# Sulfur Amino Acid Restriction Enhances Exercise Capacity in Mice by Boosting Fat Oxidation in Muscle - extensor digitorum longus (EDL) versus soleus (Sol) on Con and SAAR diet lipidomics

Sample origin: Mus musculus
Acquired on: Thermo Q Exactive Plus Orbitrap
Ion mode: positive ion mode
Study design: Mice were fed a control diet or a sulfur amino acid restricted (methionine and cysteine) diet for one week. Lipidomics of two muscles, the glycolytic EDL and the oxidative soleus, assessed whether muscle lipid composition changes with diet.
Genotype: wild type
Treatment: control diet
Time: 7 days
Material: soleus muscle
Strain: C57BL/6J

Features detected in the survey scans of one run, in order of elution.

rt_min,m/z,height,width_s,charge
14.54,604.496,1.3e5,15,-
14.54,458.180,1.2e5,36,-
14.54,266.283,1.2e5,15,-
14.54,340.356,1.2e5,46,-
14.54,467.261,1.2e5,46,-
14.54,824.606,1.2e5,6,-
14.54,691.014,8.4e4,41,-
14.54,341.304,8.2e4,32,-
14.54,888.775,8.1e4,18,-
14.54,344.315,7.9e4,39,-
14.54,259.282,7.9e4,17,-
14.54,809.489,7.9e4,10,-
14.54,440.357,7.2e4,43,-
14.54,261.130,7.1e4,10,-
14.54,364.260,6.8e4,7,-
14.56,744.697,6.0e5,41,1
14.56,288.289,4.7e5,46,1
14.56,464.373,4.6e5,18,1
14.56,846.728,3.7e5,35,1
14.56,739.702,3.4e5,35,1
14.56,782.771,3.4e5,42,-
14.56,555.889,2.9e5,45,-
14.56,720.364,2.8e5,7,-
14.56,517.472,2.7e5,8,1
14.56,754.537,2.5e5,10,1
14.56,440.349,2.3e5,7,-
14.56,697.364,2.3e5,25,-
14.56,725.396,2.2e5,18,-
14.56,321.314,2.1e5,46,-
14.56,399.177,2.1e5,21,-
14.56,770.712,1.9e5,35,1
14.56,753.427,1.8e5,14,3
14.56,336.325,1.7e5,15,-
14.56,789.522,1.6e5,10,-
14.56,505.472,1.5e5,6,-
14.56,365.302,1.4e5,18,-
14.56,381.166,1.1e5,35,-
14.56,365.105,1.1e5,20,-
14.56,751.561,1.1e5,34,-
14.56,632.528,1.1e5,36,-
14.56,491.456,1.0e5,6,-
14.56,715.645,9.3e4,34,-
14.56,280.162,8.3e4,59,-
14.56,736.542,8.2e4,11,-
14.56,411.309,8.1e4,10,-
14.56,564.428,8.1e4,8,-
14.56,865.642,7.9e4,7,-
14.56,626.590,7.9e4,8,-
14.56,385.273,7.9e4,6,-
14.56,352.320,7.4e4,20,-
14.56,450.357,6.7e4,7,-
14.58,553.389,4.1e5,45,1
14.58,436.341,3.9e5,42,1
14.58,441.224,2.8e5,35,-
14.58,512.300,2.7e5,46,1
14.58,537.914,2.4e5,45,-
14.58,655.317,1.8e5,10,-
14.58,761.694,1.7e5,14,-
14.58,722.506,1.5e5,24,-
14.58,316.320,1.4e5,17,-
14.58,343.295,1.3e5,45,-
14.58,756.326,1.2e5,17,-
14.58,461.289,1.2e5,45,-
14.58,764.573,1.1e5,10,-
14.58,698.263,1.1e5,7,-
14.58,544.456,1.1e5,7,-
14.58,763.702,1.0e5,36,-
14.58,781.458,9.7e4,21,-
14.58,720.795,9.2e4,17,-
14.58,816.753,8.5e4,39,-
14.58,619.917,7.5e4,41,-
14.58,363.156,7.4e4,22,-
14.58,589.460,7.2e4,8,-
14.61,804.589,3.1e5,18,1
14.61,798.600,2.5e5,20,-
14.61,740.519,2.2e5,7,-
14.61,483.271,1.9e5,43,-
14.61,283.262,1.8e5,50,-
14.61,593.941,1.6e5,13,-
14.61,670.337,8.8e4,11,-
14.63,538.519,3.2e5,7,1
14.63,804.551,2.0e5,17,1
14.65,857.082,4.6e5,10,-
14.65,938.584,1.9e5,13,1
14.65,520.508,1.7e5,8,-
14.68,796.524,4.4e5,14,1
14.68,834.834,3.5e5,11,-
14.68,967.710,2.0e5,11,-
14.68,921.704,1.7e5,8,1
14.68,332.330,9.3e4,32,-
14.68,832.297,7.6e4,7,-
14.68,773.617,7.4e4,13,-
14.70,951.713,1.7e5,11,-
14.70,834.324,1.5e5,7,2
14.70,907.689,1.2e5,7,-
14.70,935.719,7.6e4,8,-
14.70,740.556,6.6e4,10,-
14.72,787.303,1.2e5,10,-
14.72,811.335,8.6e4,8,-
14.75,835.365,5.2e5,10,1
14.75,833.824,4.0e5,10,1
14.75,822.094,2.9e5,11,-
14.75,834.097,2.3e5,8,-
14.75,833.085,1.6e5,8,-
14.75,844.651,1.3e5,15,-
14.75,785.891,1.1e5,10,-
14.75,742.571,8.5e4,8,-
14.75,551.630,7.4e4,10,-
14.77,809.651,2.0e5,18,-
14.77,848.554,1.4e5,11,-
14.77,868.651,1.1e5,13,-
14.77,809.858,8.1e4,8,-
14.77,640.534,7.3e4,22,-
14.79,772.525,3.9e5,10,1
14.79,844.580,1.9e5,10,2
14.79,806.603,1.4e5,15,-
14.79,824.557,1.2e5,11,1
14.79,778.565,1.1e5,11,-
14.79,613.565,9.4e4,11,-
14.79,630.592,7.9e4,7,-
14.82,882.596,2.3e5,8,-
14.82,772.614,9.1e4,15,-
14.82,600.467,7.9e4,14,-
14.82,584.472,6.5e4,15,-
14.82,858.763,6.1e4,6,-
14.82,558.326,5.1e4,13,-
14.84,445.367,1.7e5,8,-
14.84,797.585,8.8e4,11,-
14.84,842.565,8.5e4,6,-
14.84,269.099,7.2e4,14,-
14.86,820.584,5.8e5,10,-
14.86,679.374,3.0e5,10,-
14.86,741.686,2.5e5,13,1
14.86,589.460,1.3e5,7,-
14.89,909.668,2.9e5,11,-
14.89,427.396,1.2e5,20,-
14.89,684.561,9.0e4,43,-
14.91,879.657,3.0e5,11,1
14.91,793.258,2.6e5,10,1
14.91,894.669,1.9e5,8,-
14.91,772.585,1.5e5,8,-
14.91,865.642,1.5e5,13,1
14.91,893.674,1.4e5,11,-
14.91,495.404,1.3e5,8,-
14.91,653.516,8.0e4,7,-
14.91,355.069,7.6e4,7,-
14.93,820.620,5.4e5,11,1
14.93,791.843,3.0e5,11,1
14.93,793.271,2.9e5,11,-
14.93,556.493,2.0e5,17,-
14.93,797.651,1.7e5,10,-
14.93,934.732,1.1e5,8,-
14.93,638.215,1.0e5,10,-
14.93,672.524,9.7e4,13,-
14.93,701.022,8.8e4,14,-
14.93,606.508,8.4e4,8,-
14.93,313.273,7.7e4,8,-
14.93,830.568,6.8e4,8,-
14.95,607.391,4.4e5,10,1
14.95,479.319,3.3e5,49,-
14.95,642.602,2.1e5,11,1
14.95,676.527,2.0e5,8,-
14.95,694.495,2.0e5,10,-
14.95,910.671,1.6e5,10,-
14.95,669.619,1.5e5,51,-
14.95,341.304,1.5e5,13,-
14.95,533.403,1.4e5,56,-
14.95,796.611,1.4e5,7,-
14.95,439.250,1.3e5,7,-
14.95,692.262,8.8e4,7,-
14.95,705.612,8.7e4,11,-
14.95,304.299,8.6e4,48,-
14.95,341.174,6.7e4,7,-
14.98,778.575,2.4e5,11,1
14.98,366.372,2.3e5,56,-
14.98,627.533,1.5e5,8,-
14.98,891.657,1.5e5,13,-
14.98,719.620,1.1e5,14,-
14.98,708.509,1.0e5,6,-
14.98,702.211,9.7e4,39,-
14.98,609.592,9.0e4,15,-
14.98,712.679,8.8e4,11,-
14.98,352.320,8.0e4,21,-
14.98,475.377,7.9e4,11,-
15.00,830.509,3.7e5,15,1
15.00,553.389,2.6e5,42,-
15.00,283.262,2.3e5,56,-
15.00,817.543,1.8e5,13,-
15.00,639.581,1.8e5,36,-
15.00,647.557,1.1e5,6,-
15.00,781.619,1.1e5,13,-
15.00,527.319,1.0e5,51,-
15.00,679.634,1.0e5,74,-
15.00,564.428,1.0e5,27,-
15.00,437.345,9.7e4,38,-
15.00,704.656,9.4e4,20,-
15.00,614.274,8.3e4,51,-
15.00,645.628,7.0e4,14,-
15.02,766.535,4.2e5,13,-
15.02,418.222,2.1e5,56,-
